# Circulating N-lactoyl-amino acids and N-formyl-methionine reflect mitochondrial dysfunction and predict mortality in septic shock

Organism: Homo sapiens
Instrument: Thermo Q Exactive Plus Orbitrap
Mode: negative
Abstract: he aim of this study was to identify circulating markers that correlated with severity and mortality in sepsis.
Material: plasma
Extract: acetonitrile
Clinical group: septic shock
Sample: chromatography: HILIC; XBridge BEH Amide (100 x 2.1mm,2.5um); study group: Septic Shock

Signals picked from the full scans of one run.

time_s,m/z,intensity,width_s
312,186.077,1.6e5,15
312,282.084,1.3e5,7
312,231.087,1.1e5,7
312,157.037,9.7e4,8
312,558.211,9.7e4,5
312,144.067,9.5e4,30
313,253.057,8.8e5,14
313,321.113,7.1e5,9
313,215.068,6.2e5,5
313,414.096,4.9e5,5
313,162.041,3.9e5,7
313,259.077,3.5e5,14
313,112.986,3.4e5,9
313,211.062,3.1e5,5
313,204.052,2.9e5,6
313,173.046,7.3e4,12
314,265.093,8.4e5,6
314,135.035,6.4e5,10
314,193.072,4.0e5,19
314,135.037,2.7e5,13
314,189.088,2.6e5,5
314,135.082,2.4e5,6
314,217.108,1.6e5,7
314,125.036,1.6e5,6
314,217.072,1.5e5,7
314,135.039,1.3e5,13
315,271.006,6.9e5,4
315,189.003,6.8e5,6
315,168.981,4.6e5,5
315,124.014,4.3e5,4
315,319.067,4.1e5,5
315,226.039,1.8e5,6
315,275.054,1.5e5,5
315,176.056,1.3e5,6
315,264.035,1.1e5,6
315,258.987,9.4e4,5
317,256.991,8.3e5,8
317,145.014,7.8e5,6
317,256.094,7.0e5,5
317,284.145,5.7e5,5
317,245.043,5.5e5,5
317,278.070,5.4e5,5
317,158.082,2.6e5,8
317,458.188,1.6e5,5
317,379.069,1.1e5,7
317,218.049,1.1e5,5
317,98.949,7.2e4,7
317,213.077,5.7e4,7
318,96.021,7.0e5,7
318,183.029,5.5e5,7
318,200.986,4.8e5,5
318,181.001,3.3e5,8
318,96.960,2.6e5,5
318,225.088,2.1e5,7
318,215.010,2.0e5,19
318,87.020,1.7e5,9
318,219.099,1.5e5,6
318,199.969,1.3e5,5
318,199.007,1.2e5,9
318,81.009,1.1e5,5
318,114.936,9.3e4,13
318,111.031,8.9e4,6
318,92.975,7.1e4,25
318,118.927,5.3e4,6
319,322.083,8.8e5,5
319,191.020,5.6e5,8
319,278.981,5.5e5,6
319,209.067,4.3e5,13
319,328.104,3.3e5,5
319,373.006,3.1e5,5
319,266.071,2.3e5,5
319,117.929,2.1e5,14
319,224.980,1.6e5,5
319,211.028,1.5e5,8
319,112.999,1.5e5,7
319,174.041,8.6e4,5
319,157.051,7.4e4,5
319,102.064,6.4e4,14
319,96.970,5.3e4,6
320,251.077,4.3e5,7
320,147.030,4.2e5,23
320,337.095,2.4e5,6
320,415.184,1.7e5,6
320,264.998,9.7e4,9
320,126.905,6.4e4,6
320,143.108,6.4e4,11
320,156.001,6.0e4,7
321,157.062,3.6e5,5
321,219.052,3.4e5,6
321,511.044,3.2e5,4
321,88.041,3.0e5,7
321,142.992,1.9e5,4
321,239.024,1.1e5,5
321,253.093,8.8e4,6
321,132.020,4.9e4,8
322,173.082,1.0e5,5
324,275.108,9.0e5,4
324,225.062,3.3e5,6
324,181.072,2.1e5,7
324,688.972,1.8e5,6
324,84.009,1.8e5,6
324,628.951,1.2e5,5
324,141.067,7.5e4,7
324,127.015,7.2e4,11
324,84.029,6.1e4,14
324,134.036,5.9e4,7
325,343.074,7.6e5,7
325,119.017,5.7e5,12
325,238.093,2.6e5,8
325,217.012,2.5e5,7
325,283.053,1.8e5,7
325,200.033,1.5e5,8
325,375.010,1.5e5,7
325,233.007,1.4e5,12
325,244.113,1.3e5,16
325,726.928,1.1e5,7
325,546.823,6.2e4,6
326,435.031,3.7e5,8
326,277.033,3.6e5,8
326,394.878,3.2e5,16
326,168.991,2.8e5,9
326,190.011,2.8e5,8
326,116.978,2.3e5,7
326,441.052,1.6e5,6
326,294.960,8.5e4,6
326,338.969,8.4e4,13
326,533.009,7.4e4,5
326,352.868,6.5e4,7
327,336.971,6.7e5,10
327,238.994,5.6e5,7
327,296.901,4.3e5,17
327,132.947,4.2e5,12
327,143.970,2.8e5,8
327,436.906,2.4e5,9
327,134.944,1.2e5,15
327,188.999,1.1e5,14
327,644.801,7.9e4,15
327,129.092,5.7e4,13
327,110.036,5.1e4,7
328,588.834,9.2e5,12
328,157.056,8.3e5,9
328,490.857,7.1e5,15
328,156.981,7.0e5,14
328,744.853,6.4e5,6
328,784.788,5.8e5,8
328,550.878,5.7e5,13
328,157.014,5.4e5,13
328,454.919,5.2e5,8
328,356.940,5.2e5,9
328,338.929,4.4e5,9
328,648.853,4.4e5,12
328,434.948,4.3e5,8
328,604.865,4.1e5,9
328,354.925,4.0e5,13
328,256.947,4.0e5,16
328,237.953,3.3e5,12
328,160.993,3.1e5,13
328,882.765,3.0e5,8
328,552.896,2.9e5,8
328,214.956,2.8e5,13
328,492.855,2.5e5,14
328,158.069,2.4e5,6
328,155.924,2.3e5,12
328,606.864,2.2e5,6
328,532.925,2.2e5,6
328,884.763,1.9e5,5
328,240.952,1.9e5,8
328,844.828,1.8e5,7
328,258.964,1.8e5,7
328,650.853,1.8e5,12
328,435.904,1.6e5,8
328,171.006,1.5e5,9
328,650.875,1.5e5,6
328,122.960,1.4e5,7
328,534.884,1.3e5,7
328,391.896,1.3e5,8
328,748.852,9.7e4,5
328,113.001,9.1e4,13
328,980.742,9.1e4,5
328,394.896,8.4e4,5
328,492.837,7.9e4,17
328,113.036,7.3e4,27
328,592.831,7.1e4,6
329,108.013,8.2e5,5
329,205.989,6.4e5,5
329,97.977,5.4e5,14
329,433.907,4.9e5,9
329,90.047,4.8e5,3
329,157.002,4.5e5,15
329,157.012,3.7e5,14
329,842.830,2.3e5,6
329,531.884,1.3e5,8
329,690.810,1.0e5,10
329,314.931,1.0e5,13
329,340.927,9.1e4,10
329,258.945,8.5e4,10
329,742.777,7.7e4,12
329,510.885,7.1e4,12
329,824.723,6.6e4,12
329,353.164,4.4e4,6
331,228.028,4.8e5,6
331,337.928,2.2e5,9
331,139.994,1.6e5,19
331,412.908,1.4e5,10
331,187.109,1.4e5,7
331,295.907,1.3e5,16
331,293.919,1.2e5,13
331,356.923,1.0e5,12
331,393.883,9.7e4,15
331,97.965,8.7e4,19
331,124.040,6.9e4,29
331,590.812,5.2e4,19
332,173.054,8.7e5,6
332,172.012,8.3e5,6
332,319.041,7.1e5,3
332,514.995,6.1e5,5
332,316.031,6.0e5,5
332,511.985,5.8e5,3
332,440.948,5.8e5,6
332,577.926,5.1e5,5
332,678.913,4.7e5,5
332,191.007,4.6e5,6
332,339.961,4.4e5,6
332,169.002,4.0e5,6
332,147.017,3.9e5,6
332,92.048,3.9e5,6
332,437.938,3.6e5,5
332,93.055,3.5e5,6
332,170.033,3.3e5,6
332,170.043,3.2e5,6
332,538.925,3.1e5,6
332,579.924,2.9e5,5
332,326.940,2.8e5,6
332,88.043,2.8e5,5
332,244.994,2.5e5,5
332,419.017,2.3e5,3
332,160.968,2.3e5,16
332,484.938,2.3e5,5
332,344.969,2.2e5,6
332,675.903,2.2e5,5
332,323.930,1.9e5,5
332,187.997,1.9e5,7
332,535.915,1.6e5,5
332,816.825,1.6e5,5
332,144.007,1.6e5,5
332,219.051,1.4e5,5
332,582.914,1.4e5,5
332,776.890,1.3e5,6
332,119.045,1.2e5,5
332,715.838,1.1e5,6
332,472.986,1.1e5,7
332,720.847,1.0e5,6
332,540.924,1.0e5,6
332,636.902,8.9e4,5
332,213.961,8.3e4,14
332,123.998,6.3e4,19
332,88.012,6.1e4,9
332,276.130,5.7e4,7
333,277.134,6.3e5,8
333,219.038,5.6e5,7
333,175.012,4.4e5,6
333,274.124,2.8e5,8
333,116.978,2.7e5,13
333,88.044,2.4e5,6
333,424.917,2.3e5,6
333,205.090,1.7e5,5
333,522.894,1.5e5,5
333,172.001,1.5e5,14
333,190.024,1.5e5,5
333,382.956,6.4e4,12
334,260.076,6.1e5,5
334,263.095,4.5e5,5
334,157.058,4.3e5,15
334,326.016,2.4e5,5
334,168.078,2.2e5,9
334,423.994,2.0e5,5
334,230.037,1.9e5,5
334,168.018,1.3e5,7
334,171.037,1.1e5,5
334,139.000,1.0e5,15
334,141.955,7.5e4,8
334,123.056,4.3e4,10
335,156.926,7.2e5,7
335,166.063,1.0e5,7
335,154.062,1.0e5,8
335,267.091,9.3e4,14
335,120.017,8.1e4,11
335,134.036,3.9e4,7
336,115.051,8.1e5,6
336,179.038,7.6e5,5
336,205.083,4.5e5,5
336,201.124,2.9e5,5
336,311.098,2.6e5,5
336,350.870,2.4e5,8
336,214.023,1.5e5,5
336,215.015,1.3e5,6
336,265.075,1.0e5,16
336,271.070,8.9e4,4
336,208.065,6.6e4,6
336,546.823,6.3e4,6
336,134.047,5.5e4,6
336,450.845,4.6e4,5
338,252.893,4.8e5,9
338,94.981,4.5e5,4
338,286.060,4.3e5,6
338,248.065,2.8e5,4
338,196.926,2.4e5,8
338,116.047,1.8e5,5
338,296.882,1.6e5,9
338,394.859,1.5e5,19
338,448.847,1.1e5,7
338,254.891,9.7e4,14
338,90.010,6.6e4,8
338,352.868,6.5e4,6
338,106.041,6.3e4,7
338,147.947,5.3e4,5
338,110.025,4.9e4,7
338,110.036,4.3e4,5
339,182.032,8.4e5,6
339,191.020,6.9e5,6
339,116.960,5.7e5,6
339,327.153,5.4e5,5
339,129.019,5.0e5,7
339,269.088,3.9e5,7
339,160.949,3.6e5,5
339,155.046,2.8e5,7
339,193.035,2.2e5,6
339,95.986,2.1e5,6
339,334.838,1.9e5,5
339,150.023,1.3e5,7
339,99.009,1.2e5,8
339,139.026,1.1e5,5
339,432.815,1.1e5,5
339,145.062,8.4e4,7
339,92.026,7.9e4,6
339,114.936,5.0e4,6
339,122.036,4.0e4,5
339,227.104,3.8e4,5
340,72.009,6.7e5,5
340,146.082,4.9e5,6
340,117.019,4.9e5,5
340,236.861,4.5e5,5
340,212.160,4.0e5,4
340,147.030,2.9e5,6
340,105.019,2.8e5,6
340,159.066,2.7e5,4
340,76.970,1.3e5,6
340,191.056,1.3e5,6
340,215.033,1.1e5,6
340,72.970,1.1e5,7
340,238.859,1.1e5,5
340,115.076,1.1e5,29
340,283.264,7.0e4,13
340,530.792,6.1e4,5
340,100.004,5.4e4,6
340,118.958,4.5e4,5
340,209.067,3.9e4,6
341,112.040,1.7e5,5
341,103.004,1.3e5,5
341,87.020,5.6e4,6
342,196.983,9.1e5,5
342,179.038,8.7e5,5
342,418.974,5.6e5,3
342,132.067,3.0e5,6
342,100.986,2.7e5,8
343,590.968,7.4e5,5
343,442.993,6.8e5,5
343,282.057,5.9e5,5
343,508.964,5.8e5,7
343,524.996,5.7e5,5
343,322.995,5.4e5,5
343,364.060,5.2e5,5
343,446.064,4.5e5,3
343,582.980,3.4e5,7
343,419.063,2.6e5,13
345,171.028,8.2e5,28
345,672.971,6.6e5,8
345,534.017,5.6e5,17
345,813.015,5.6e5,9
345,106.986,5.1e5,5
345,337.060,3.9e5,5
345,754.974,3.6e5,10
345,664.984,3.2e5,14
345,255.056,2.8e5,9
345,174.037,2.7e5,11
345,746.987,2.3e5,9
345,252.046,1.9e5,6
345,70.451,1.6e5,31
346,566.044,7.5e5,6
346,170.043,7.0e5,9
346,650.053,6.8e5,5
346,141.934,5.2e5,17
346,140.108,5.1e5,13
346,648.047,4.8e5,6
346,732.056,4.2e5,6
346,390.034,4.2e5,17
346,97.027,3.8e5,11
346,444.037,2.9e5,5
346,730.050,2.7e5,5
346,292.011,1.9e5,13
